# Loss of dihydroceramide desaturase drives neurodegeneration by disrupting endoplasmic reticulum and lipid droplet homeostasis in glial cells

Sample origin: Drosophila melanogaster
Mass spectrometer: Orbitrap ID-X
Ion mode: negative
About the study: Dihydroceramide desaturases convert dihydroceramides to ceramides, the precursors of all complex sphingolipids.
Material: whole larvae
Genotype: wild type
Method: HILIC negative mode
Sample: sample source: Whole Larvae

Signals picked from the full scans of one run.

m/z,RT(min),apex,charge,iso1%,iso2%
147.030,10.44,3.0e4,-,-,-
101.024,10.46,1.6e4,-,-,-
128.035,10.47,1.1e5,-,-,-
74.025,10.47,2.5e4,-,-,-
113.036,10.47,2.2e4,-,-,-
103.040,10.47,2.1e4,-,-,-
135.045,10.48,2.8e4,-,-,-
116.035,10.49,2.5e4,-,-,-
100.986,10.49,2.4e4,-,-,-
87.009,10.49,1.6e4,-,-,-
91.030,10.50,2.9e4,-,-,-
133.014,10.51,3.3e4,-,-,-
341.108,10.51,1.7e4,-,-,-
103.040,10.54,2.2e4,-,-,-
101.024,10.55,1.4e4,-,-,-
128.035,10.56,1.2e5,-,-,-
178.051,10.56,1.0e5,-,-,-
112.052,10.56,5.1e4,-,-,-
196.939,10.56,3.7e4,-,-,-
145.098,10.56,3.3e4,-,-,-
91.030,10.56,2.9e4,-,-,-
135.045,10.56,2.8e4,-,-,-
113.036,10.56,2.3e4,-,-,-
118.051,10.56,1.5e4,-,-,-
111.020,10.56,1.4e4,-,-,-
98.025,10.58,3.7e4,-,-,-
82.030,10.58,1.7e4,-,-,-
95.980,10.58,1.4e4,-,-,-
91.022,10.61,1.3e5,-,-,-
74.025,10.61,3.0e4,-,-,-
97.041,10.62,4.3e4,-,-,-
103.040,10.62,2.1e4,-,-,-
119.025,10.63,2.6e4,-,-,-
121.041,10.63,1.7e4,-,-,-
112.986,10.64,2.0e4,-,-,-
100.986,10.65,2.1e4,-,-,-
157.052,10.65,1.7e4,-,-,-
96.960,10.67,2.7e4,-,-,-
91.030,10.69,2.8e4,-,-,-
113.036,10.70,2.2e4,-,-,-
101.024,10.70,1.4e4,-,-,-
103.040,10.71,2.1e4,-,-,-
128.035,10.72,1.0e5,-,-,-
116.035,10.72,2.2e4,-,-,-
178.051,10.74,9.6e4,-,-,-
119.025,10.74,2.6e4,-,-,-
116.072,10.74,1.9e4,-,-,-
93.009,10.76,2.0e5,-,-,-
135.045,10.77,3.0e4,-,-,-
157.052,10.77,1.8e4,-,-,-
87.009,10.77,1.4e4,-,-,-
91.030,10.79,2.7e4,-,-,-
100.986,10.79,2.2e4,-,-,-
86.975,10.79,1.2e4,-,-,-
178.051,10.80,1.0e5,-,-,-
88.041,10.80,8.7e4,-,-,-
133.014,10.80,3.5e4,-,-,-
147.030,10.80,3.4e4,-,-,-
112.052,10.81,5.3e4,-,-,-
96.960,10.81,2.5e4,-,-,-
95.980,10.81,1.3e4,-,-,-
100.986,10.83,2.0e4,-,-,-
116.072,10.83,1.9e4,-,-,-
91.022,10.84,1.2e5,-,-,-
93.001,10.84,3.0e4,-,-,-
128.035,10.85,1.1e5,-,-,-
178.051,10.85,9.5e4,-,-,-
99.020,10.89,5.8e4,-,-,-
101.024,10.90,1.4e4,-,-,-
82.030,10.92,1.3e4,-,-,-
87.009,10.92,1.3e4,-,-,-
123.902,10.93,1.7e4,-,-,-
174.108,10.95,1.1e5,1,3,-
130.087,10.95,4.8e4,1,7,87
98.025,10.95,3.2e4,-,-,-
195.086,10.95,2.8e4,1,7,-
91.030,10.95,2.5e4,-,-,-
112.986,10.95,1.8e4,-,-,-
347.215,10.95,1.6e4,1,11,-
156.078,10.96,6.5e4,1,7,-
521.329,10.96,3.4e4,1,15,4
174.101,10.96,2.6e4,1,6,-
695.441,10.96,1.3e4,1,31,-
178.060,10.97,2.7e4,1,6,-
369.198,10.97,1.3e4,1,13,-
91.022,10.98,1.0e5,-,-,-
112.986,11.02,1.6e4,-,-,-
178.051,11.03,8.6e4,-,-,-
93.002,11.03,2.8e4,-,-,-
101.024,11.03,1.2e4,-,-,-
91.030,11.06,2.3e4,-,-,-
88.041,11.07,8.1e4,-,-,-
157.052,11.07,1.7e4,-,-,-
101.024,11.07,1.3e4,-,-,-
93.010,11.08,1.9e5,-,-,-
82.030,11.11,1.4e4,-,-,-
119.025,11.12,2.3e4,-,-,-
113.036,11.13,2.1e4,-,-,-
86.975,11.13,1.2e4,-,-,-
178.051,11.15,9.3e4,-,-,-
87.009,11.16,1.6e4,-,-,-
134.047,11.21,2.0e4,-,-,-
101.024,11.21,1.5e4,-,-,-
119.025,11.22,2.5e4,-,-,-
112.986,11.23,2.1e4,-,-,-
178.051,11.24,9.8e4,-,-,-
196.939,11.25,3.1e4,-,-,-
157.052,11.26,1.9e4,-,-,-
91.022,11.28,1.3e5,-,-,-
91.030,11.28,2.8e4,-,-,-
96.960,11.28,2.3e4,-,-,-
118.051,11.29,1.5e4,-,-,-
95.980,11.30,1.4e4,-,-,-
93.010,11.31,2.0e5,-,-,-
88.040,11.31,9.1e4,-,-,-
99.020,11.33,7.6e4,-,-,-
141.021,11.34,2.4e4,-,-,-
113.036,11.34,2.3e4,-,-,-
116.072,11.34,2.0e4,-,-,-
191.020,11.35,9.8e4,1,5,-
133.014,11.35,9.7e4,-,-,-
147.030,11.35,9.5e4,-,-,-
180.067,11.35,7.8e4,1,7,-
167.021,11.35,5.5e4,1,4,-
96.970,11.35,2.6e4,-,-,-
123.902,11.35,2.5e4,-,-,-
129.019,11.35,1.5e4,-,-,-
154.062,11.35,1.3e4,-,-,-
178.051,11.37,1.0e5,-,-,-
128.035,11.38,1.1e5,-,-,-
88.040,11.38,9.7e4,-,-,-
130.087,11.38,5.3e4,-,-,-
97.041,11.38,4.2e4,-,-,-
82.030,11.38,1.8e4,-,-,-
91.030,11.39,2.8e4,-,-,-
119.025,11.39,2.6e4,-,-,-
113.036,11.40,2.5e4,-,-,-
116.035,11.40,2.1e4,-,-,-
91.030,11.42,2.7e4,-,-,-
96.960,11.43,2.6e4,-,-,-
98.025,11.44,3.7e4,-,-,-
134.047,11.44,2.0e4,-,-,-
128.035,11.47,1.0e5,-,-,-
119.025,11.47,2.5e4,-,-,-
101.024,11.47,1.6e4,-,-,-
113.036,11.49,2.4e4,-,-,-
91.022,11.51,1.3e5,-,-,-
91.030,11.51,2.9e4,-,-,-
157.052,11.51,2.0e4,-,-,-
119.025,11.52,2.6e4,-,-,-
141.021,11.52,2.3e4,-,-,-
95.980,11.52,1.3e4,-,-,-
112.052,11.53,4.9e4,-,-,-
87.009,11.53,1.6e4,-,-,-
103.040,11.54,2.3e4,-,-,-
111.020,11.54,1.3e4,-,-,-
166.054,11.55,1.2e4,-,-,-
91.022,11.56,1.3e5,-,-,-
88.041,11.56,9.1e4,-,-,-
90.010,11.56,2.9e4,-,-,-
119.025,11.59,2.6e4,-,-,-
112.052,11.61,4.9e4,-,-,-
116.035,11.61,2.1e4,-,-,-
121.041,11.62,1.6e4,-,-,-
88.040,11.65,9.8e4,-,-,-
74.025,11.66,3.1e4,-,-,-
91.030,11.66,2.8e4,-,-,-
96.960,11.66,2.5e4,-,-,-
101.024,11.66,1.6e4,-,-,-
102.056,11.67,1.2e4,-,-,-
196.939,11.68,4.2e4,-,-,-
116.035,11.68,2.2e4,1,6,-
159.031,11.68,1.2e4,-,-,-
113.036,11.69,2.5e4,-,-,-
87.009,11.69,1.4e4,-,-,-
178.051,11.70,1.0e5,-,-,-
133.014,11.72,2.4e4,-,-,-
147.030,11.72,2.2e4,-,-,-
96.960,11.72,2.2e4,-,-,-
116.035,11.76,2.1e4,-,-,-
112.052,11.77,5.1e4,-,-,-
116.035,11.79,2.2e4,-,-,-
178.051,11.80,1.0e5,-,-,-
196.939,11.80,4.4e4,-,-,-
91.030,11.80,2.8e4,-,-,-
157.052,11.80,1.8e4,-,-,-
133.014,11.81,1.8e4,-,-,-
93.001,11.83,4.0e4,-,-,-
87.009,11.83,1.7e4,-,-,-
91.022,11.84,1.3e5,-,-,-
113.036,11.87,2.3e4,-,-,-
191.020,11.88,6.2e4,1,6,-
147.030,11.88,5.2e4,-,-,-
133.014,11.88,4.8e4,-,-,-
116.072,11.88,2.0e4,-,-,-
180.067,11.88,1.8e4,1,12,-
341.108,11.88,1.7e4,-,-,-
114.020,11.88,1.4e4,-,-,-
135.045,11.89,3.2e4,-,-,-
119.025,11.89,2.5e4,-,-,-
112.986,11.89,2.1e4,-,-,-
101.024,11.89,1.7e4,-,-,-
103.040,11.90,2.4e4,-,-,-
216.925,11.91,1.2e4,-,-,-
91.022,11.92,1.4e5,-,-,-
87.009,11.92,1.6e4,-,-,-
83.025,11.93,5.1e4,-,-,-
116.072,11.93,1.9e4,-,-,-
128.035,11.94,1.1e5,-,-,-
98.025,11.95,3.4e4,-,-,-
119.025,11.95,2.5e4,-,-,-
141.021,11.95,2.2e4,-,-,-
82.030,11.95,1.8e4,-,-,-
91.030,11.98,2.9e4,-,-,-
116.072,11.98,2.0e4,-,-,-
121.041,11.98,1.7e4,-,-,-
86.975,11.98,1.2e4,-,-,-
93.009,12.01,2.0e5,-,-,-
91.022,12.02,1.3e5,-,-,-
128.035,12.02,1.1e5,-,-,-
178.051,12.02,1.0e5,-,-,-
113.036,12.02,2.3e4,-,-,-
157.052,12.02,1.7e4,-,-,-
100.986,12.03,7.4e4,-,-,-
166.957,12.05,2.6e4,-,-,-
91.022,12.06,1.3e5,-,-,-
119.025,12.06,2.3e4,-,-,-
144.975,12.07,3.6e4,-,-,-
91.030,12.07,2.6e4,-,-,-
157.052,12.07,1.6e4,-,-,-
94.993,12.07,1.4e4,-,-,-
103.040,12.08,2.2e4,-,-,-
164.978,12.08,1.4e4,-,-,-
91.022,12.09,1.3e5,-,-,-
119.025,12.09,2.5e4,-,-,-
82.030,12.09,1.6e4,1,5,-
91.030,12.10,2.4e4,-,-,-
123.902,12.11,1.9e4,-,-,-
196.939,12.14,9.5e4,-,-,-
204.971,12.14,9.1e4,-,-,-
96.988,12.15,2.0e4,-,-,-
144.976,12.16,1.6e5,-,-,-
141.021,12.19,1.8e4,-,-,-
196.939,12.21,9.9e4,-,-,-
93.001,12.21,3.1e4,-,-,-
90.010,12.21,1.9e4,-,-,-
174.957,12.22,1.1e5,-,-,-
89.024,12.22,5.6e4,-,-,-
163.994,12.22,4.0e4,-,-,-
123.902,12.22,2.2e4,-,-,-
236.931,12.22,1.3e4,-,-,-
178.051,12.22,1.0e5,-,-,-
546.825,12.22,4.2e4,-,-,-
258.913,12.22,3.8e4,-,-,-
74.025,12.22,2.4e4,-,-,-
218.921,12.22,1.8e4,-,-,-
401.870,12.22,1.6e4,-,-,-
168.962,12.22,1.5e4,-,-,-
522.862,12.22,1.4e4,-,-,-
408.883,12.22,1.2e4,-,-,-
665.779,12.22,1.2e4,-,-,-
482.870,12.23,3.2e4,1,9,-
99.007,12.24,1.3e5,-,-,-
83.025,12.24,5.0e4,-,-,-
91.030,12.24,2.5e4,-,-,-
128.035,12.25,9.4e4,-,-,-
824.728,12.25,4.2e4,-,-,-
718.763,12.25,2.7e4,-,-,-
171.960,12.25,2.6e4,-,-,-
277.925,12.25,1.9e4,-,-,-
588.837,12.25,1.6e4,-,-,-
612.799,12.26,6.3e4,1,6,-
187.955,12.26,4.6e4,-,-,-
163.994,12.26,4.4e4,-,-,-
652.790,12.26,1.7e4,1,27,37
579.812,12.26,1.2e4,-,-,-
184.968,12.26,9.4e4,-,-,-
88.040,12.26,8.5e4,-,-,-
612.797,12.26,8.4e4,-,-,-
97.041,12.26,3.1e4,-,-,-
203.987,12.26,2.8e4,-,-,-
309.951,12.26,1.7e4,-,-,-
91.022,12.27,1.3e5,-,-,-
130.087,12.27,4.8e4,-,-,-
147.963,12.27,4.6e4,-,-,-
314.900,12.27,2.2e4,-,-,-
227.948,12.27,1.9e4,-,-,-
352.945,12.27,1.6e4,-,-,-
440.860,12.28,1.9e5,-,-,-
347.885,12.28,1.8e5,1,5,-
367.881,12.28,1.4e5,1,7,-
376.906,12.28,1.3e5,1,4,2
506.833,12.28,1.1e5,1,6,-
416.899,12.28,7.1e4,-,-,-
141.017,12.28,6.2e4,-,-,-
96.988,12.28,4.9e4,-,-,-
138.999,12.28,4.6e4,-,-,-
546.826,12.28,4.5e4,-,-,-
482.872,12.28,4.0e4,-,-,-
98.025,12.28,3.6e4,-,-,-
269.959,12.28,3.4e4,-,-,-
246.981,12.28,3.0e4,-,-,-
253.927,12.28,2.5e4,-,-,-
286.974,12.28,2.3e4,-,-,-
98.022,12.28,2.2e4,-,-,-
359.891,12.28,1.7e4,-,-,-
355.901,12.28,1.7e4,-,-,-
173.488,12.28,1.7e4,-,-,-
930.692,12.28,1.6e4,-,-,-
408.884,12.28,1.6e4,-,-,-
124.002,12.28,1.5e4,-,-,-
348.387,12.28,1.5e4,2,58,-
256.927,12.28,1.4e4,-,-,-
652.790,12.28,1.4e4,-,-,-
392.938,12.28,1.3e4,-,-,-
178.934,12.29,7.2e4,-,-,-
293.920,12.29,2.5e4,-,-,-
84.991,12.29,1.3e4,-,-,-
244.963,12.30,6.5e4,-,-,-
112.052,12.30,4.7e4,-,-,-
163.994,12.30,4.1e4,-,-,-
840.697,12.30,1.9e4,-,-,-
116.960,12.30,1.8e5,-,-,-
202.079,12.30,1.7e5,-,-,-
99.006,12.30,1.7e5,-,-,-
184.968,12.30,1.1e5,-,-,-
142.996,12.30,9.0e4,1,4,-
88.040,12.30,8.4e4,-,-,-
202.953,12.30,8.1e4,-,-,-
182.989,12.30,5.8e4,-,-,-
272.922,12.30,5.0e4,-,-,-
181.009,12.30,4.2e4,-,-,-
190.955,12.30,2.6e4,-,-,-
150.962,12.30,2.4e4,-,-,-
72.970,12.30,2.3e4,-,-,-
522.865,12.30,2.1e4,-,-,-
401.871,12.30,1.6e4,-,-,-
114.936,12.30,1.3e4,-,-,-
128.035,12.31,9.8e4,-,-,-
355.872,12.31,6.8e4,1,7,-
408.854,12.31,6.4e4,1,12,-
140.978,12.31,5.6e4,-,-,-
76.970,12.31,2.1e4,-,-,-
498.846,12.31,1.8e4,-,-,-
620.781,12.31,1.4e4,-,-,-
375.868,12.32,5.1e4,1,6,-
628.772,12.32,4.3e4,1,13,16
840.702,12.32,1.9e4,-,-,-
163.963,12.32,1.5e4,-,-,-
237.932,12.32,1.4e4,-,-,-
946.666,12.32,1.3e4,-,-,-
562.799,12.33,3.2e4,-,-,-
734.738,12.33,2.0e4,-,-,-
95.980,12.33,1.3e4,-,-,-
522.808,12.34,5.4e4,-,-,-
96.988,12.34,4.3e4,-,-,-
498.844,12.34,2.2e4,-,-,-
856.676,12.34,1.5e4,-,-,-
538.840,12.34,1.2e4,-,-,-
522.806,12.35,4.9e4,-,-,-
562.800,12.35,2.7e4,-,-,-
578.769,12.35,1.8e4,-,-,-
872.649,12.35,1.3e4,-,-,-
326.908,12.36,8.2e4,-,-,-
456.835,12.36,8.0e4,-,-,-
392.880,12.36,5.1e4,1,7,9
363.859,12.36,4.1e4,-,-,-
432.873,12.36,3.3e4,-,-,-
383.856,12.36,2.4e4,-,-,-
312.876,12.36,2.2e4,-,-,-
750.711,12.36,1.5e4,-,-,-
750.703,12.36,1.3e4,-,-,-
245.909,12.36,1.2e4,-,-,-
72.970,12.37,5.5e4,-,-,-
284.898,12.37,5.3e4,-,-,-
83.025,12.37,4.2e4,-,-,-
644.746,12.37,2.4e4,-,-,-
554.750,12.37,1.7e4,-,-,-
514.820,12.37,1.4e4,-,-,-
93.009,12.38,9.5e4,-,-,-
246.904,12.39,4.2e4,-,-,-
472.809,12.39,3.6e4,-,-,-
578.774,12.39,2.2e4,-,-,-
125.981,12.39,1.7e4,-,-,-
203.929,12.39,1.5e4,-,-,-
660.719,12.39,1.5e4,-,-,-
309.893,12.39,1.4e4,-,-,-
766.684,12.39,1.4e4,-,-,-
311.881,12.39,1.2e4,-,-,-
366.843,12.40,1.6e5,-,-,-
220.945,12.40,1.4e5,1,4,6
286.916,12.40,1.3e5,1,6,6
432.816,12.40,1.2e5,1,5,10
88.040,12.40,7.4e4,1,5,-
472.807,12.40,4.8e4,-,-,-
424.828,12.40,3.8e4,1,20,-
538.781,12.40,3.6e4,-,-,-
288.896,12.40,3.3e4,-,-,-
448.847,12.40,2.6e4,-,-,-
554.754,12.40,2.4e4,-,-,-
